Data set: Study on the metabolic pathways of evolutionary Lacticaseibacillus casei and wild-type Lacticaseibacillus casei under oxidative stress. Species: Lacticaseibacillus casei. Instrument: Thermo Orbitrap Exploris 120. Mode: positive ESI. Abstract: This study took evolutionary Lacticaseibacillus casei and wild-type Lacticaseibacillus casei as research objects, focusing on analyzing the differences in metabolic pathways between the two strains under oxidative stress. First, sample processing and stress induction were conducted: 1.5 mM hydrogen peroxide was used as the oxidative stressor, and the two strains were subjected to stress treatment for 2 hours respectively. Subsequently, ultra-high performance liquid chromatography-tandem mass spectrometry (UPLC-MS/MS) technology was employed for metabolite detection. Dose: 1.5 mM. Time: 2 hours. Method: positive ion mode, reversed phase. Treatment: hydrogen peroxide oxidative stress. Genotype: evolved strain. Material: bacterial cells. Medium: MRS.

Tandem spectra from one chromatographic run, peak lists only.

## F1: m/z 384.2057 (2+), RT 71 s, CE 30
84.0807 11
86.0600 100
101.0709 81
110.0714 8
127.0866 8
129.0658 27
129.1024 12
143.0814 32
147.1130 8
155.0819 9
156.0765 19
171.0761 30
235.1419 16
244.1645 14
301.1876 28
320.1765 97
320.6774 36
339.1644 9
372.2238 9
384.2016 10
396.1882 30
469.2766 49
470.2788 8
481.2513 26
526.2983 65
527.2990 15
639.3463 39
640.3481 14

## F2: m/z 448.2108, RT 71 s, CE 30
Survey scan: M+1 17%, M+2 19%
86.0964 17
132.1019 4
188.0368 14
226.1125 18
227.1154 20
271.1101 23
289.1204 15
299.1024 17
317.1156 100
318.1182 8

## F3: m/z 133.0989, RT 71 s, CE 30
86.0964 42
87.0997 100

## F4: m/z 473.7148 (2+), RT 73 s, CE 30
116.0707 4
117.0663 5
127.0866 16
132.1018 7
145.0610 4
155.0815 25
187.1076 100
188.1103 7
217.1180 5
244.1290 21
320.1286 5
501.2435 4
574.2558 7
602.2530 12
616.2680 4
659.2791 4
675.3093 7
685.2910 5
703.2969 6
714.3196 4
716.2944 10
732.3262 23
733.3290 6
742.3125 12
760.3230 54
761.3290 14
802.3676 5
859.3890 4

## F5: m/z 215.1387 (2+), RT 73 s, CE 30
70.0651 100
72.0808 5
169.1334 4
215.1388 43

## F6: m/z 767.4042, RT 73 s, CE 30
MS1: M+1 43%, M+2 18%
86.0599 4
171.0764 6
226.1206 3
226.1537 4
244.1655 8
299.1339 4
301.1869 24
311.1711 5
339.1660 10
368.1921 5
396.1881 16
467.2250 3
469.2763 24
496.2507 4
511.2509 4
524.2452 8
526.2990 9
621.3350 6
639.3456 100
640.3477 7
767.4025 74

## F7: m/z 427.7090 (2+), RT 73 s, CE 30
102.0549 19
115.0864 17
124.0393 12
127.0867 17
130.0495 16
141.0658 45
155.0813 22
159.0762 61
170.0450 11
175.1192 13
187.0714 48
187.1067 27
226.1186 21
244.1292 25
255.1452 15
269.1414 18
272.1718 14
277.6558 50
312.1661 15
329.1930 63
440.2235 17
457.2508 24
554.3041 46
555.3053 12
611.3251 32
612.3253 11
668.3472 100
669.3499 28

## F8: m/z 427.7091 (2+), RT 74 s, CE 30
102.0549 25
115.0868 15
124.0393 14
127.0864 14
130.0499 17
141.0658 52
155.0817 19
159.0764 67
170.0451 15
175.1192 13
187.0713 52
187.1061 19
226.1176 19
244.1292 23
269.1424 15
272.1707 16
277.6559 46
278.1574 15
312.1669 14
329.1929 63
330.1962 12
440.2251 15
457.2515 25
554.3047 43
555.3065 15
611.3266 35
668.3476 100
669.3519 41

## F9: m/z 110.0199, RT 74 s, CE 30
42.0338 11
68.9934 6
77.9987 100
87.0039 87
88.0041 5

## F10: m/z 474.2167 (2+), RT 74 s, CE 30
115.0868 4
116.0707 5
117.0656 8
127.0865 15
145.0608 7
155.0812 21
187.1075 100
188.1113 8
244.1289 17
416.1916 4
574.2563 7
602.2499 11
603.2559 4
616.2654 4
673.2864 4
675.3040 7
685.2898 5
703.3018 6
716.2944 12
717.2986 4
732.3256 25
733.3276 9
742.3125 11
760.3214 60
761.3242 19
762.3279 5
802.3718 4
859.3899 4

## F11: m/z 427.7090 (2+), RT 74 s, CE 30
102.0548 22
115.0866 11
124.0392 11
127.0864 13
130.0497 11
141.0657 51
155.0812 12
159.0763 65
170.0447 9
175.1184 9
187.0713 48
226.1190 15
244.1289 10
255.1448 9
269.1415 16
272.1721 9
277.6560 47
278.1560 12
312.1656 9
329.1933 57
440.2276 15
457.2525 24
554.3047 41
555.3087 13
611.3262 28
668.3472 100
669.3497 37
670.3578 8

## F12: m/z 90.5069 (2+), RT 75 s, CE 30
42.0338 5
44.0495 100
77.9987 9
78.5003 14
78.9988 11
87.0038 6
87.5054 16
88.0042 24
113.9635 4
114.9652 4
115.9640 3
133.9748 3

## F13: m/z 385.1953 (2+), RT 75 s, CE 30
84.0807 13
86.0600 97
101.0709 76
127.0501 26
127.0865 16
129.0659 30
129.1022 16
143.0815 31
155.0815 19
159.0764 21
171.0762 25
173.0557 42
235.1412 20
244.1653 44
301.1869 59
302.1890 17
320.1759 21
320.6782 81
321.1796 22
372.2231 17
396.1885 16
397.1880 15
469.2763 53
470.2789 38
526.2982 100
527.3019 71
597.3376 32
640.3461 36

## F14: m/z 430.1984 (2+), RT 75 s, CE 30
101.0710 5
116.0706 4
127.0866 22
129.1022 4
155.0813 32
159.0765 5
171.0771 4
173.0920 7
187.0723 5
187.1075 100
188.1107 6
226.1187 7
244.1288 23
329.1559 8
487.2254 6
501.2419 7
515.2219 11
572.2476 6
588.2764 10
598.2595 9
616.2649 11
629.2669 11
645.2964 28
646.2988 6
655.2778 15
656.2737 6
673.2900 65
674.2914 16

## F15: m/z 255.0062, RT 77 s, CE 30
194.1287 14
195.1125 100
196.1160 28
211.0163 7
237.1344 7

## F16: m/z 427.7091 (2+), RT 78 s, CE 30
102.0549 30
115.0867 16
124.0392 16
127.0862 12
141.0657 63
155.0813 14
159.0764 82
175.1192 13
187.0713 50
226.1190 16
255.1452 10
269.1423 14
272.1715 10
277.6561 35
278.1526 18
312.1664 12
329.1931 58
330.1958 9
440.2245 15
457.2517 22
458.2425 8
554.3043 38
555.3014 18
611.3250 20
612.3265 8
668.3474 100
669.3458 44
670.3477 9

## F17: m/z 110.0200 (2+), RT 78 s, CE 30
68.9934 6
77.9987 100
78.5002 5
87.0039 86
87.5053 5
88.0042 5
89.5066 45
90.0082 3
98.5119 26
99.5121 4
110.0199 4
113.9635 28
131.9741 9

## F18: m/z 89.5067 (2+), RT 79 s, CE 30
42.0338 17
44.0495 32
45.0334 6
68.9933 7
77.9987 100
78.5004 4
82.9966 15
87.0040 85
89.5068 6
98.5121 5
113.9636 57
131.9742 9

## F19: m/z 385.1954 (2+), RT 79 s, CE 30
86.0598 9
101.0707 13
127.0499 27
127.0868 12
129.1021 8
145.0611 8
147.1131 8
155.0809 13
159.0763 30
173.0556 57
187.0714 11
198.0872 10
210.0869 9
216.0973 9
226.1189 6
226.1544 9
235.1419 16
244.1655 33
255.1103 8
301.1872 44
320.6786 7
372.2241 14
469.2772 39
470.2812 10
526.2982 100
527.3007 30
597.3339 38
598.3354 10

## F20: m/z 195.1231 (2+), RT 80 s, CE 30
69.0699 12
70.0652 11
84.0443 16
84.0808 51
86.0964 100
87.0997 4
89.0598 21
98.0602 12
106.5733 9
115.5785 5
125.0710 41
129.1022 82
130.1054 5
132.1021 11
133.0861 6
153.0656 6
167.1178 56
197.1283 7
222.1233 4
239.1497 4
240.1342 10

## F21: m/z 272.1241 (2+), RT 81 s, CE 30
70.0651 100
71.0685 4
72.0809 13
84.0443 12
84.0808 5
86.0599 13
86.0965 13
90.0549 15
96.0446 4
102.0549 12
110.0713 7
112.1120 5
124.0392 7
127.0868 5
129.1023 7
141.0658 18
143.0817 8
155.0813 11
156.0772 5
159.0764 24
171.0761 26
173.0917 5
175.1193 14
187.0724 10
187.1072 27
203.0814 5
244.1293 7
357.1390 7

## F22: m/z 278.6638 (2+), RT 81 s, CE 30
70.0652 21
72.0808 100
84.0807 5
86.0965 8
101.0708 58
112.0870 3
127.0865 5
129.0659 20
129.1023 5
143.1178 10
149.0233 3
155.0813 5
157.0965 3
166.0531 8
175.1190 18
215.1138 3
232.1177 4
255.1460 10
272.1711 10
312.1649 12
329.1931 57
330.1953 8
411.2351 4
428.2610 35
429.2647 7

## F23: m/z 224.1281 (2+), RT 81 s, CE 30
58.0652 8
60.0442 2
60.0808 5
70.0286 2
70.0651 1
72.0808 4
74.0601 3
79.0542 2
84.0444 2
84.0810 4
86.0964 8
93.0698 7
110.0712 2
121.0648 11
129.1023 7
138.9721 1
147.1122 1
155.9748 2
156.9825 3
165.0546 37
182.9615 2
200.9729 3
224.1279 100

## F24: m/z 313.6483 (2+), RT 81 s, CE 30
70.0651 86
72.0808 100
75.0550 11
84.0443 73
84.0807 15
86.0965 61
101.0709 28
102.0551 21
110.0712 43
118.0860 33
127.0872 20
129.1023 35
130.0499 100
147.0763 42
155.0815 11
167.0925 27
175.1076 12
178.0608 30
195.0871 76
226.6152 25
249.1444 14
263.1511 19
286.0495 10
329.1934 15
349.1262 12
367.1384 20
400.2295 29
480.2202 10

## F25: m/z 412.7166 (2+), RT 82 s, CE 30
101.0709 100
127.0866 22
129.0659 43
129.1022 76
141.1028 26
143.0816 44
155.0815 30
159.0764 17
169.0972 24
171.0764 65
187.1079 40
226.1554 29
244.1288 24
263.6520 53
283.1766 19
301.1871 31
320.1771 30
348.6873 88
349.1887 26
358.2090 39
396.1869 60
429.2472 17
493.2408 21
526.2989 77
527.2997 16
583.3193 64
639.3523 20
696.3681 54

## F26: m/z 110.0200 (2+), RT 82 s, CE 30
68.9934 7
77.9987 100
78.5001 5
87.0040 77
87.5054 4
88.0042 5
89.5067 42
98.5119 24
99.5122 3
113.9636 33
131.9742 9

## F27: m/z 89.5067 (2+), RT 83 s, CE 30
42.0338 18
44.0495 20
68.9935 8
77.9988 100
78.5004 4
82.9965 12
87.0040 81
89.5070 6
98.5119 4
113.9637 56
131.9740 8

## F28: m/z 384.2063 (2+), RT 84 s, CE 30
84.0809 15
86.0600 100
86.0963 9
101.0709 80
110.0711 10
127.0869 10
129.0656 32
129.1014 19
143.0817 30
147.1125 8
155.0822 11
156.0770 14
171.0767 31
235.1426 25
244.1646 22
301.1860 29
311.1712 11
320.1766 97
320.6778 29
372.2241 12
396.1882 27
469.2772 53
470.2764 9
481.2517 20
526.2981 71
527.3000 15
639.3434 39
640.3507 10

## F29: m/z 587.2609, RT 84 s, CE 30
70.0651 6
127.0865 3
155.0813 4
244.1288 3
255.1450 5
312.1667 6
386.2145 5
496.2385 9
523.2618 100
524.2641 5
587.2600 24

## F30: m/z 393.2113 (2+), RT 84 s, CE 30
84.0809 15
86.0601 85
86.0964 10
99.0551 34
117.0659 53
129.1024 17
143.0817 11
145.0610 35
147.1129 11
155.0820 11
166.0533 12
171.0763 16
226.1560 7
242.1143 23
244.1656 22
301.1873 42
313.1874 11
321.1844 100
321.6862 24
341.1815 11
370.2075 9
398.2026 13
400.2548 11
471.2942 15
528.3134 50
529.3156 11
641.3635 42
642.3645 9

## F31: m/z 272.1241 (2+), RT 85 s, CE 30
70.0652 100
72.0809 10
84.0445 9
84.0808 4
86.0601 12
86.0966 15
90.0550 15
96.0444 5
102.0548 14
124.0393 6
127.0500 3
127.0865 5
129.1022 4
141.0660 21
143.0811 10
155.0819 8
159.0764 25
171.0766 29
173.0922 4
175.1190 10
187.0726 13
187.1077 29
201.1238 6
226.1191 11
244.1285 7
284.1251 4
329.1477 3
357.1364 8

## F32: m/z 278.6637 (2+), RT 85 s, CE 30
70.0652 12
72.0808 100
86.0964 4
101.0709 60
127.0863 5
129.0658 17
129.1019 4
143.1180 7
157.0974 3
158.0922 3
175.1188 19
215.1133 4
255.1451 11
272.1723 9
312.1655 11
329.1932 64
330.1955 9
411.2353 4
428.2616 39
429.2662 8

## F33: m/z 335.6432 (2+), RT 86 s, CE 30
74.0600 5
76.0393 46
84.0443 7
86.0964 38
88.0393 26
110.0713 32
127.0500 5
129.1021 6
145.0607 80
164.0812 9
167.0928 21
173.0554 7
178.0612 22
191.0661 100
192.0692 7
195.0873 62
217.6112 9
218.1027 4
226.6162 23
235.1552 7
263.1501 17
292.1026 7
310.1139 7
332.0990 5
349.1248 12
367.1361 21
452.2249 12
480.2211 14

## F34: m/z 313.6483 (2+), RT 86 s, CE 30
70.0651 95
72.0808 100
84.0444 31
86.0601 8
86.0962 11
106.0499 45
110.0713 20
116.0706 11
118.0862 38
127.0868 15
129.1020 26
155.0813 16
171.1124 12
175.1073 15
178.0610 11
181.0969 44
195.0896 31
199.1077 14
209.0919 46
224.9961 14
241.0275 23
264.1446 15
267.0061 41
285.0172 8
295.0002 13
324.1311 10
325.1509 14
400.2318 12

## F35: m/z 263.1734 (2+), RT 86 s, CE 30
70.0651 39
72.0808 4
84.0810 10
86.0964 100
87.0998 4
98.0600 5
110.0709 3
126.0549 7
129.1022 14
130.0864 6
147.1125 13
157.1334 88
158.1369 6
171.1131 6
185.1283 5
195.1129 4
219.0658 4
226.1548 8
244.1656 65
245.1687 6
341.2180 41
342.2213 8

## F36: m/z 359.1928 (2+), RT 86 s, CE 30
84.0809 5
86.0600 6
86.0963 9
101.0711 3
127.0868 8
129.1020 7
147.0760 5
155.0814 19
157.0970 6
171.0763 7
179.0820 3
185.0922 6
203.1026 100
242.1137 11
246.1084 37
260.1241 34
329.1928 6
359.1905 5
428.2609 6

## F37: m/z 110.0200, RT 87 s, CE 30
42.0338 15
68.9934 6
77.9987 100
82.9965 5
87.0040 82
88.0042 5

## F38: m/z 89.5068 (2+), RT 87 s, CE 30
42.0338 16
44.0495 16
68.9935 10
77.9988 100
78.4998 4
82.9965 10
87.0040 73
89.5067 5
98.5121 5
113.9636 52
131.9740 7

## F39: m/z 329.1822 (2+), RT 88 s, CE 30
70.0651 41
72.0808 100
84.0807 9
86.0964 24
112.0871 7
116.0706 76
127.0866 20
129.1022 10
143.1181 19
147.0765 8
155.0815 17
158.0925 8
169.0960 19
175.1190 85
186.1237 18
195.0765 8
196.0608 13
197.0913 29
213.0866 15
214.1186 73
215.1142 9
230.1134 16
255.1450 7
284.1600 8
293.1730 8
295.1333 7
312.1661 32
488.2562 15

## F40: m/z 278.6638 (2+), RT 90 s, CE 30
70.0652 25
72.0808 100
73.0841 4
84.0808 4
86.0965 9
101.0710 49
112.0869 3
116.0707 4
127.0866 4
129.0657 19
129.1025 10
143.1172 7
149.0230 3
157.0974 3
158.0921 3
166.0530 5
175.1187 19
215.1136 4
232.1175 3
255.1454 10
272.1721 10
312.1670 15
329.1934 64
330.1965 9
411.2329 4
428.2617 32
429.2647 8
485.2796 8

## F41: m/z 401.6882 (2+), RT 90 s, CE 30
86.0966 5
116.0710 7
127.0866 14
129.1019 10
155.0812 16
187.1078 100
188.1111 7
244.1295 15
272.1355 6
317.1136 36
318.1163 7
347.1231 5
365.1338 7
430.2053 8
458.1988 14
487.2249 13
501.2430 6
531.2524 7
541.2379 5
544.2858 11
559.2469 8
572.2437 17
588.2756 14
589.2770 5
598.2599 14
599.2476 5
616.2687 98
617.2715 24

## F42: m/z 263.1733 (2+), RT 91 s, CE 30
60.0444 5
69.0700 4
70.0651 40
72.0807 17
74.0602 4
84.0446 5
84.0807 13
86.0964 100
87.0999 7
98.0601 3
110.0714 4
116.0704 3
120.0809 9
126.0551 6
129.1019 15
130.0869 7
136.0761 4
147.1127 17
157.1335 78
158.1371 4
171.1123 8
185.1279 4
226.1555 8
244.1653 60
245.1684 9
341.2178 37
342.2206 6

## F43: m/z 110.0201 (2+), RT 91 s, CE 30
68.9934 7
77.9987 100
78.5003 5
82.9965 3
87.0040 84
87.5054 5
88.0042 4
89.5067 41
90.0083 3
98.5120 28
113.9636 35
131.9742 9

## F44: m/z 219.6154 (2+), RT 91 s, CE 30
70.0653 3
72.0812 6
74.0602 11
84.0808 27
86.0964 11
120.0808 100
121.0842 7
130.5914 5
137.1077 3
166.0863 7
176.0918 5
209.1286 4
210.1127 5
227.1393 5
228.1229 29
229.1260 3

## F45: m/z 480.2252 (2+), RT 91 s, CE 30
101.0710 64
127.0505 16
129.0656 34
129.1022 62
145.0603 27
155.0819 11
171.0765 11
173.0555 53
186.1237 22
190.0819 8
199.0705 20
216.0969 9
244.0933 24
269.1237 11
294.6526 45
295.1542 13
299.1713 71
301.1152 11
326.1460 8
396.1795 11
414.2006 29
418.2289 20
471.2206 12
475.2526 8
570.2885 23
588.2988 100
589.2991 22
716.3554 8

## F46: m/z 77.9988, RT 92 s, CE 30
52.8032 84
59.2227 81
68.9491 79
72.9365 100
77.9989 98

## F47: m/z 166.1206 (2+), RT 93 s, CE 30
70.0652 5
74.0236 6
84.0808 100
85.0842 5
86.0964 58
101.1075 7
110.0712 7
111.0916 6
120.0808 53
129.1022 82
130.0861 5
130.1054 5
131.0496 4
132.1023 10
139.0865 20
142.9668 13
147.1126 16
243.1704 11
260.1973 17

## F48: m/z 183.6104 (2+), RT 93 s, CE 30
69.0699 14
70.0652 20
86.0965 100
87.0998 6
110.0713 56
116.0706 22
117.9799 5
138.0662 7
156.0766 10
166.0611 6
235.1190 48
236.1226 7
253.1295 19

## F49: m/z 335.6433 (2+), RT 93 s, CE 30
72.0807 10
74.0237 10
76.0393 51
84.0445 10
86.0964 52
88.0393 38
102.0551 9
110.0712 47
127.0501 10
143.1175 22
145.0607 72
164.0818 10
166.0532 59
167.0928 24
173.0553 9
178.0604 25
191.0663 100
195.0876 71
201.1237 27
202.1263 56
217.6114 9
226.6161 20
263.1517 15
349.1240 9
367.1361 18
400.2290 8
452.2249 13
480.2202 22

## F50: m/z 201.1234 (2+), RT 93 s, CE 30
56.0495 7
70.0652 49
72.0808 27
84.0443 9
84.0807 8
85.0522 16
86.0600 8
86.0964 95
104.0656 13
116.0703 10
120.0809 7
127.0865 43
127.1233 12
129.1021 13
141.0653 10
141.1023 17
143.0855 7
155.1179 100
156.0770 17
156.1014 27
168.0533 9
173.0926 10
173.1286 14
175.1192 7
183.1129 55
184.0969 6
184.1192 10
201.1234 67

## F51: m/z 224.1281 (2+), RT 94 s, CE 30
58.0651 7
60.0808 5
69.0699 1
70.0651 1
72.0808 2
74.0602 2
79.0544 2
84.0444 5
84.0808 4
86.0964 11
93.0699 6
102.0550 1
121.0648 9
129.1022 11
132.1015 1
134.0602 3
155.9745 2
156.9830 2
165.0546 34
182.9613 1
186.1233 2
188.0707 1
200.9722 4
224.1280 100
345.2243 1
